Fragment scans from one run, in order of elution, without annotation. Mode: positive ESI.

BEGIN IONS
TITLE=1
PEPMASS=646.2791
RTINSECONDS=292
111.044 14
149.070 55
155.071 84
156.072 13
173.081 52
175.085 14
193.098 45
217.107 90
218.111 11
219.076 100
220.081 11
255.134 16
259.107 45
261.131 16
281.114 17
321.145 11
323.113 29
365.171 57
366.173 10
367.140 17
429.177 12
435.174 10
END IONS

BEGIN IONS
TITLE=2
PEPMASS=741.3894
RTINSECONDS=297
111.044 14
133.085 10
137.060 15
155.071 100
156.075 10
173.081 56
174.085 9
199.097 11
217.107 55
218.112 9
261.133 39
305.159 11
345.153 8
389.180 21
433.206 21
434.210 8
459.222 8
477.232 13
478.233 7
521.258 11
565.285 7
741.386 9
END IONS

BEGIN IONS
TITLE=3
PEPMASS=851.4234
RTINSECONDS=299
133.085 1
155.071 2
156.072 1
173.084 1
174.084 1
217.107 2
261.132 1
262.137 1
281.110 1
305.154 1
389.187 1
390.184 1
433.196 1
434.205 1
477.229 1
478.235 1
479.236 1
566.287 1
830.438 1
847.474 1
848.467 1
851.423 100
END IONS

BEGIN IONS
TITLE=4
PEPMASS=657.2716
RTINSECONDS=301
103.075 1
205.088 1
217.108 1
243.111 1
250.033 1
254.108 1
257.098 2
264.041 1
319.062 1
337.113 1
401.171 1
406.944 1
411.912 1
423.163 3
477.499 1
508.364 1
601.245 1
602.250 1
648.088 1
654.369 1
655.382 2
657.272 100
END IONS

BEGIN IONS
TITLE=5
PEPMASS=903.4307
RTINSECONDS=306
149.073 32
155.070 91
173.082 46
193.097 24
199.101 19
217.107 94
218.112 28
259.108 57
261.133 35
303.131 21
321.142 24
365.169 72
366.174 24
389.179 20
433.206 100
434.209 23
477.228 31
581.272 58
649.305 56
650.310 20
841.386 23
903.427 66
END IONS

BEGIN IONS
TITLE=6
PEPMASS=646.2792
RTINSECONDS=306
107.072 23
111.047 15
149.071 44
155.071 99
156.075 25
167.081 14
173.081 34
193.099 57
217.109 75
219.077 100
220.082 14
233.125 13
241.099 14
259.111 17
261.131 15
277.127 16
281.108 32
304.131 13
321.145 16
365.168 39
366.175 26
644.006 17
END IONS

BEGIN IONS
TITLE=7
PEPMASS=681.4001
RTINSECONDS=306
107.082 5
148.982 5
149.076 5
150.069 5
173.083 6
239.093 5
266.093 5
343.087 5
360.843 6
388.031 6
390.176 5
398.014 5
399.026 5
407.231 5
489.200 7
506.774 5
514.230 5
535.224 6
582.108 5
679.327 6
679.374 6
681.402 100
END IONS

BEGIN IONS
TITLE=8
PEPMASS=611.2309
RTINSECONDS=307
87.056 4
105.073 4
155.074 7
173.080 5
239.086 6
277.117 6
321.104 5
342.149 4
362.117 4
401.167 5
419.166 4
420.179 5
425.183 8
451.153 5
469.167 7
543.236 5
567.242 10
568.248 10
607.137 4
609.341 7
609.379 11
611.231 100
END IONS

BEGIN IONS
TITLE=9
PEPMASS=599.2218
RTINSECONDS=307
108.069 5
123.089 4
155.068 5
173.084 6
238.088 4
239.085 4
277.114 10
285.075 4
315.031 5
319.111 5
336.067 4
377.107 8
425.177 6
433.208 4
447.985 4
451.155 6
477.139 6
525.182 9
555.226 8
596.212 4
597.345 4
599.221 100
END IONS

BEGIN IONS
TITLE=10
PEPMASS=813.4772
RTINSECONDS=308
155.068 6
172.102 6
173.084 5
193.133 5
195.044 5
219.124 7
283.118 6
297.137 5
333.136 6
428.919 6
430.283 5
449.138 6
498.026 5
501.257 7
526.010 5
545.563 5
595.922 6
615.242 6
672.085 6
757.843 7
779.344 6
813.482 100
END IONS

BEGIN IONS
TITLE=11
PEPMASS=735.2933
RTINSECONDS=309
87.041 1
107.072 1
113.111 1
217.105 1
454.518 1
541.248 1
602.023 1
627.802 1
691.296 1
733.293 1
735.293 100
END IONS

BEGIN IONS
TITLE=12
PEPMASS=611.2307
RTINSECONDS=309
87.051 6
123.098 6
155.068 6
183.099 5
204.071 5
259.124 5
277.118 8
312.119 5
318.846 5
321.122 6
323.707 5
325.028 5
359.161 6
368.142 5
372.116 5
376.142 9
419.184 8
425.174 8
451.162 8
567.236 16
609.344 27
611.232 100
END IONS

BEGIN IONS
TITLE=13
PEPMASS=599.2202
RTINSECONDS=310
123.092 7
217.022 5
219.115 8
220.935 6
239.093 9
276.930 5
277.989 6
297.134 11
308.094 8
319.066 6
341.200 6
345.014 6
372.949 7
437.971 6
447.778 5
451.162 10
453.163 6
477.140 7
525.180 14
539.303 5
597.343 5
599.221 100
END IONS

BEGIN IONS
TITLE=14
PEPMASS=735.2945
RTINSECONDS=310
376.131 1
691.303 1
735.294 100
END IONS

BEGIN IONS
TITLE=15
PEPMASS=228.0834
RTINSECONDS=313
100.028 10
100.992 55
111.043 17
120.995 14
123.010 24
135.084 10
139.009 20
141.022 63
143.000 32
145.017 100
146.020 10
155.070 13
157.018 17
159.034 15
163.029 57
167.002 27
169.017 12
173.079 14
175.025 15
185.013 18
199.024 10
203.024 30
END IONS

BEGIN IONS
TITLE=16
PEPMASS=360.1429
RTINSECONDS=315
111.044 20
127.075 9
145.017 64
153.050 10
155.070 58
159.068 13
163.028 46
181.040 14
181.064 31
185.014 11
187.096 15
199.029 10
203.022 10
217.038 15
251.080 100
252.092 21
255.054 33
256.059 10
273.065 90
287.078 12
291.074 29
317.092 13
END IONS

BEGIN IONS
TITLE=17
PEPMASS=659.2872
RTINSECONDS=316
86.072 2
104.077 2
155.070 3
177.055 2
187.099 2
192.982 2
193.097 2
233.129 3
257.099 2
259.105 3
267.116 2
297.133 2
322.103 2
399.163 8
425.179 5
426.177 2
473.197 12
474.201 3
615.262 3
644.424 2
657.266 3
659.289 100
END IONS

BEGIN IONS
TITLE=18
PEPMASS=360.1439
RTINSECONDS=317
100.991 12
111.043 30
113.061 16
123.015 12
145.017 56
155.071 47
163.028 53
181.039 29
181.060 17
185.012 11
187.096 26
199.033 15
214.091 14
251.081 78
252.091 27
255.054 26
256.060 10
273.064 100
274.072 16
291.075 32
305.089 10
360.144 18
END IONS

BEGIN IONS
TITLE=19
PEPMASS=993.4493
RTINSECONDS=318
155.065 1
217.109 1
218.107 1
219.079 1
261.137 1
297.688 1
347.105 1
361.123 1
385.142 1
403.204 1
433.203 1
459.286 1
517.396 1
582.827 1
622.035 1
651.286 2
667.258 2
668.262 2
866.395 1
979.267 1
991.391 1
993.448 100
END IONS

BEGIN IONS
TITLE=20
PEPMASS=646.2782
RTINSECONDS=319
111.044 20
149.071 67
155.071 100
173.081 50
193.097 64
199.095 12
217.107 98
219.077 93
220.081 18
255.134 18
259.107 54
261.134 23
277.153 11
281.112 19
323.113 43
324.117 13
347.159 11
365.170 67
366.174 12
367.141 18
429.174 16
435.174 16
END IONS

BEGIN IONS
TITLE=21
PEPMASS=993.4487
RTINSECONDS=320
123.088 4
149.069 4
239.088 6
241.117 3
261.128 4
268.117 4
297.143 4
381.184 3
416.144 5
437.052 4
449.058 5
533.032 4
533.887 4
608.970 3
611.510 5
615.245 7
637.628 4
639.342 4
793.136 4
857.051 4
969.572 3
993.450 100
END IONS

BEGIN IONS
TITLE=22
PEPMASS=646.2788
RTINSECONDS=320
111.043 38
149.071 36
150.075 18
155.070 89
173.081 41
193.097 40
199.096 15
217.108 58
218.114 19
219.076 100
259.109 36
281.115 16
282.116 13
285.122 13
303.136 14
323.114 40
347.154 16
365.172 52
366.173 30
367.142 18
539.213 14
646.273 23
END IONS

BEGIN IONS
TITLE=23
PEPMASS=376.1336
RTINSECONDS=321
100.991 14
111.045 13
119.001 13
145.018 74
149.074 16
155.071 100
156.073 12
163.028 49
175.051 13
181.038 17
181.062 21
213.065 12
219.077 92
220.080 13
251.080 72
255.055 20
268.083 17
273.065 57
274.071 21
291.076 27
361.113 21
376.133 35
END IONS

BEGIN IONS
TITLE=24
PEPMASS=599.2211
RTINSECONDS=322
83.048 7
100.052 8
105.071 7
155.069 29
173.080 13
174.088 7
193.096 9
217.107 8
218.113 10
219.076 28
261.133 8
297.133 11
387.197 7
452.167 12
471.035 8
477.134 10
498.252 7
558.003 9
596.275 19
596.778 13
597.265 10
599.220 100
END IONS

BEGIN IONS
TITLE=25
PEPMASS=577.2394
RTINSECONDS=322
107.069 10
111.044 11
123.092 32
149.071 100
149.103 13
150.074 14
155.076 11
167.081 12
193.064 10
193.096 33
219.076 70
255.133 16
281.110 18
297.135 41
298.137 10
308.079 9
323.112 34
341.161 13
367.141 17
403.200 11
574.255 12
575.278 10
END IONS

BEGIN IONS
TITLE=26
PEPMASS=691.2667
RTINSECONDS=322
103.075 1
111.045 1
172.097 1
173.081 1
220.083 2
245.109 1
249.050 1
300.153 2
302.967 1
337.651 1
367.045 1
376.131 1
475.169 2
500.718 1
532.996 2
533.221 1
534.521 2
603.271 1
647.278 2
689.287 2
689.426 1
691.267 100
END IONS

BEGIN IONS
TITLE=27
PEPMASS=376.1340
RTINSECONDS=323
100.992 26
111.045 22
119.001 14
145.017 66
149.070 16
155.071 84
159.065 14
163.028 57
175.052 12
175.087 12
181.039 18
181.062 28
193.097 12
213.067 17
219.077 72
241.098 20
251.080 100
255.054 21
273.065 90
274.067 14
291.076 49
376.134 40
END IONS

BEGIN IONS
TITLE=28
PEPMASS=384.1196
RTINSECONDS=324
111.044 35
116.965 23
127.073 26
134.972 18
145.024 21
149.073 19
155.071 100
156.077 31
160.989 32
162.993 22
175.048 32
179.000 75
219.074 99
220.080 18
229.094 18
267.053 42
271.028 40
289.038 81
290.042 21
313.203 19
315.054 32
377.089 78
END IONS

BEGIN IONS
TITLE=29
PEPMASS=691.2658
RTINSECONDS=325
149.070 3
172.095 3
177.125 2
193.061 2
193.098 5
217.111 2
239.088 3
257.104 2
299.120 2
309.095 2
319.990 2
342.038 3
345.130 2
393.982 2
397.209 2
475.165 2
476.106 2
602.028 2
647.275 3
648.282 3
688.313 2
691.266 100
END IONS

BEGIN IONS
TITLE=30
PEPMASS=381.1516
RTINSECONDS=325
100.076 9
110.074 10
111.048 9
115.957 9
120.980 8
155.070 11
158.995 7
160.991 7
167.026 8
179.002 12
186.920 8
192.120 7
219.078 8
236.098 7
271.030 11
283.011 8
288.043 8
304.845 7
321.172 9
333.215 7
373.963 11
381.152 100
END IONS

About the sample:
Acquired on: maXis
Run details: method: C18 reversed phase, positive mode, LC-MS/MS, maXis Impact; run type: blank
Project: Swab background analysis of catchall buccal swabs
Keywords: Swab background
